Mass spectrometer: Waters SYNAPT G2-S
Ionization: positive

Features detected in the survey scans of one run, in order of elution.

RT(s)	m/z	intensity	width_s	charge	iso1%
166	352.135	3.8e2	11	-	-
166	292.889	3.5e2	12	-	-
166	328.996	3.4e2	11	-	-
167	257.935	9.9e2	92	-	-
167	295.885	7.7e2	33	-	-
167	242.907	7.7e2	9	-	-
167	337.049	4.4e2	8	-	-
167	179.108	4.2e2	14	-	-
167	358.930	4.1e2	8	-	-
167	201.071	3.9e2	13	-	-
167	238.075	2.7e2	8	-	-
168	308.895	8.1e2	39	-	-
168	379.195	5.1e2	20	-	-
168	354.864	5.0e2	28	-	-
168	264.985	4.3e2	5	-	-
168	340.983	3.8e2	10	-	-
169	327.158	8.4e2	14	-	-
169	246.937	6.4e2	18	-	-
169	167.019	3.9e2	13	-	-
169	324.996	3.8e2	9	-	-
169	379.836	3.7e2	12	-	-
170	237.019	1.2e3	60	-	-
170	192.977	9.6e2	15	-	-
170	243.105	5.2e2	8	-	-
170	193.178	5.0e2	15	-	-
170	278.176	4.9e2	9	-	-
170	223.965	4.6e2	43	-	-
170	276.197	3.1e2	4	-	-
171	423.222	4.2e2	40	-	-
171	269.919	3.4e2	10	-	-
171	385.890	2.9e2	9	-	-
172	274.939	9.5e2	55	-	-
172	244.904	5.8e2	46	-	-
172	272.132	5.4e2	47	-	-
172	108.962	5.0e2	46	-	-
172	330.930	3.4e2	8	-	-
172	290.947	3.1e2	7	-	-
172	234.151	3.0e2	7	-	-
173	208.036	8.4e2	10	-	-
173	105.035	7.6e2	6	-	-
173	208.135	7.2e2	37	-	-
173	152.952	6.1e2	27	-	-
173	224.956	6.0e2	13	-	-
173	216.942	5.3e2	43	-	-
173	272.954	5.2e2	9	-	-
173	207.035	4.9e2	7	-	-
173	205.955	3.8e2	5	-	-
173	219.900	3.5e2	5	-	-
173	312.151	3.4e2	5	-	-
173	192.139	2.8e2	18	-	-
174	310.937	1.2e3	106	-	-
174	326.976	8.8e2	8	-	-
174	192.983	7.8e2	14	-	-
174	262.852	5.8e2	62	-	-
174	100.958	5.6e2	22	-	-
174	287.937	5.5e2	11	-	-
174	302.888	3.5e2	27	-	-
174	262.183	2.9e2	10	-	-
175	351.974	4.8e2	25	-	-
175	269.981	4.7e2	6	-	-
175	223.138	3.7e2	11	-	-
175	339.891	2.4e2	7	-	-
176	218.907	7.0e2	98	-	-
176	150.971	5.6e2	44	-	-
176	295.154	5.4e2	14	-	-
176	168.956	5.1e2	35	-	-
176	236.929	4.6e2	12	-	-
176	110.009	3.5e2	10	-	-
176	251.916	3.3e2	4	-	-
176	346.958	2.9e2	10	-	-
176	384.999	2.5e2	4	-	-
177	237.198	6.3e2	20	-	-
177	240.882	6.0e2	49	-	-
177	329.955	5.3e2	8	-	-
177	379.195	3.9e2	7	-	-
177	280.940	3.7e2	5	-	-
177	227.087	3.7e2	18	-	-
177	340.986	3.5e2	8	-	-
178	338.931	1.2e3	144	-	-
178	296.904	8.1e2	9	-	-
178	246.936	7.0e2	12	-	-
178	252.947	6.4e2	8	-	-
178	276.940	6.3e2	18	-	-
178	354.958	5.7e2	15	-	-
178	204.923	4.7e2	70	-	-
178	332.879	4.5e2	26	-	-
180	218.977	6.9e2	18	-	-
180	344.984	4.7e2	11	-	-
180	326.132	4.4e2	11	-	-
180	265.973	4.3e2	5	-	-
180	258.934	3.8e2	9	-	-
180	246.902	3.4e2	8	-	-
180	116.030	3.1e2	10	-	-
181	298.092	5.2e2	14	-	-
181	236.983	5.1e2	27	-	-
181	133.969	5.0e2	65	-	-
182	226.926	7.0e2	19	-	-
182	331.964	4.0e2	19	-	-
182	326.127	3.6e2	15	-	-
182	219.900	3.1e2	11	-	-
182	337.148	3.1e2	7	-	-
183	148.978	1.2e3	119	-	-
183	367.158	4.1e2	13	-	-
183	266.847	3.9e2	10	-	-
184	207.920	3.4e2	23	-	-
184	225.014	3.3e2	10	-	-
184	276.233	3.3e2	28	-	-
185	326.967	9.1e2	31	-	-
185	224.929	5.1e2	10	-	-
185	354.859	4.9e2	11	-	-
185	307.874	4.0e2	10	-	-
185	208.171	4.0e2	11	-	-
185	283.103	3.9e2	13	-	-
185	192.941	3.9e2	15	-	-
185	301.141	3.8e2	24	-	-
185	115.975	3.2e2	18	-	-
185	385.888	2.9e2	6	-	-
185	268.953	2.6e2	7	-	-
186	100.933	5.3e2	32	-	-
186	143.920	3.5e2	20	-	-
186	132.004	3.2e2	33	-	-
187	233.911	8.4e2	57	-	-
187	259.933	7.3e2	84	-	-
187	296.896	4.8e2	11	-	-
187	310.119	4.5e2	44	-	-
187	271.964	3.5e2	14	-	-
187	306.877	3.4e2	9	-	-
187	217.105	3.4e2	12	-	-
187	279.160	2.3e2	8	-	-
188	209.020	6.7e2	21	-	-
188	301.004	4.7e2	12	-	-
188	149.014	3.4e2	21	-	-
188	253.192	2.9e2	11	-	-
189	139.964	5.3e2	26	-	-
189	305.875	4.5e2	45	-	-
189	303.880	4.2e2	41	-	-
189	342.127	4.1e2	25	-	-
189	280.095	4.0e2	10	-	-
189	379.193	4.0e2	8	-	-
189	210.912	2.9e2	6	-	-
190	278.047	6.2e2	19	-	-
190	308.112	5.2e2	11	-	-
190	366.989	4.8e2	19	-	-
190	251.913	4.4e2	21	-	-
190	182.987	3.6e2	35	-	-
190	258.206	3.0e2	6	-	-
190	395.882	3.0e2	18	-	-
190	278.908	2.9e2	8	-	-
192	274.940	8.9e2	11	-	-
192	251.176	5.3e2	10	-	-
192	212.971	5.0e2	8	-	-
192	236.113	4.6e2	13	-	-
192	180.988	4.5e2	28	-	-
192	263.994	4.4e2	7	-	-
192	367.885	3.6e2	25	-	-
192	363.792	2.2e2	7	-	-
193	288.969	7.8e2	25	-	-
193	324.883	4.5e2	20	-	-
193	213.070	3.8e2	10	-	-
193	359.891	3.6e2	20	-	-
193	331.963	2.6e2	7	-	-
194	249.940	8.1e2	23	-	-
194	306.207	3.9e2	12	-	-
194	298.964	3.9e2	13	-	-
194	299.115	3.5e2	6	-	-
194	296.063	2.8e2	9	-	-
195	235.914	9.9e2	63	-	-
195	242.899	7.0e2	9	-	-
195	329.966	4.8e2	10	-	-
195	338.985	3.8e2	7	-	-
195	252.949	3.3e2	10	-	-
196	354.954	5.7e2	13	-	-
196	332.876	4.8e2	17	-	-
196	317.087	4.8e2	22	-	-
196	121.020	4.6e2	24	-	-
196	170.957	3.4e2	8	-	-
196	149.045	3.2e2	14	-	-
196	252.977	2.3e2	9	-	-
197	275.939	4.6e2	16	-	-
197	294.888	4.3e2	9	-	-
197	209.982	3.5e2	10	-	-
197	594.368	3.1e2	6	-	-
197	218.156	2.1e2	5	-	-
198	139.989	8.3e2	59	-	-
198	355.140	6.8e2	12	-	-
198	158.155	4.9e2	46	-	-
198	242.100	4.7e2	12	-	-
198	315.022	4.6e2	25	-	-
198	158.963	4.0e2	36	-	-
198	212.976	4.0e2	16	-	-
198	445.266	3.6e2	16	-	-
198	360.909	3.0e2	13	-	-
199	242.907	7.6e2	11	-	-
199	229.934	7.3e2	22	-	-
199	332.960	6.1e2	37	-	-
199	172.934	3.9e2	63	-	-
199	315.063	3.3e2	10	-	-
199	287.890	2.8e2	5	-	-
200	282.928	8.2e2	20	-	-
200	324.882	5.8e2	34	-	-
